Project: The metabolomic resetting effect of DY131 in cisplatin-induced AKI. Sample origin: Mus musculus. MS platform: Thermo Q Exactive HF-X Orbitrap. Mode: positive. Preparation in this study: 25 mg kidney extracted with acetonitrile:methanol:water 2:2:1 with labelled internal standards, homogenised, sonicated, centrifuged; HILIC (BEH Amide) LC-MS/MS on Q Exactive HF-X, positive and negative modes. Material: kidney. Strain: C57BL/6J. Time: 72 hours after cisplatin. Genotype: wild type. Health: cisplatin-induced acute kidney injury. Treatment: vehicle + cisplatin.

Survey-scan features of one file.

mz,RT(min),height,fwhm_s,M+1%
198.2,11.56,1.4e4,18,-
223.1,11.56,7.8e3,13,-
808.6,11.56,7.7e3,13,-
265.1,11.59,9.8e3,18,-
324.1,11.59,7.4e3,9,-
124.1,11.62,8.5e4,17,-
236.1,11.62,2.5e4,25,-
184.2,11.64,1.3e4,24,-
179.0,11.65,2.6e4,35,-
200.1,11.65,1.4e4,13,-
313.2,11.65,7.4e3,31,-
684.2,11.67,1.2e4,51,-
432.2,11.67,1.1e4,52,-
734.6,11.67,7.9e3,9,-
304.1,11.67,7.7e3,18,-
296.3,11.67,5.6e3,5,-
257.3,11.70,1.2e4,9,-
161.1,11.70,9.6e3,8,-
235.2,11.70,7.6e3,29,-
75.6,11.70,3.5e3,9,-
85.1,11.72,3.5e4,4,-
236.1,11.72,2.6e4,6,-
91.1,11.72,1.6e4,14,-
211.0,11.72,1.4e4,47,-
248.1,11.72,8.3e3,15,-
267.1,11.72,4.8e3,6,-
113.1,11.73,4.7e4,16,-
95.1,11.73,4.4e4,27,-
223.1,11.73,7.2e3,76,-
295.1,11.75,6.1e3,9,-
208.2,11.76,1.8e5,4,-
137.0,11.76,1.5e5,12,-
386.1,11.76,9.3e3,8,-
196.1,11.76,8.7e3,17,-
256.3,11.78,7.7e4,64,14
105.0,11.78,2.5e4,60,-
220.2,11.78,8.4e3,32,-
433.3,11.78,6.9e3,18,-
203.0,11.78,5.7e3,7,-
236.1,11.80,2.7e4,9,-
612.2,11.80,7.4e3,19,-
182.1,11.81,3.1e4,9,-
257.3,11.83,1.5e4,4,-
251.1,11.83,5.9e3,13,-
169.1,11.87,1.9e5,5,-
336.3,11.89,4.5e3,7,-
298.2,11.91,5.8e3,9,-
102.1,11.97,9.6e4,95,-
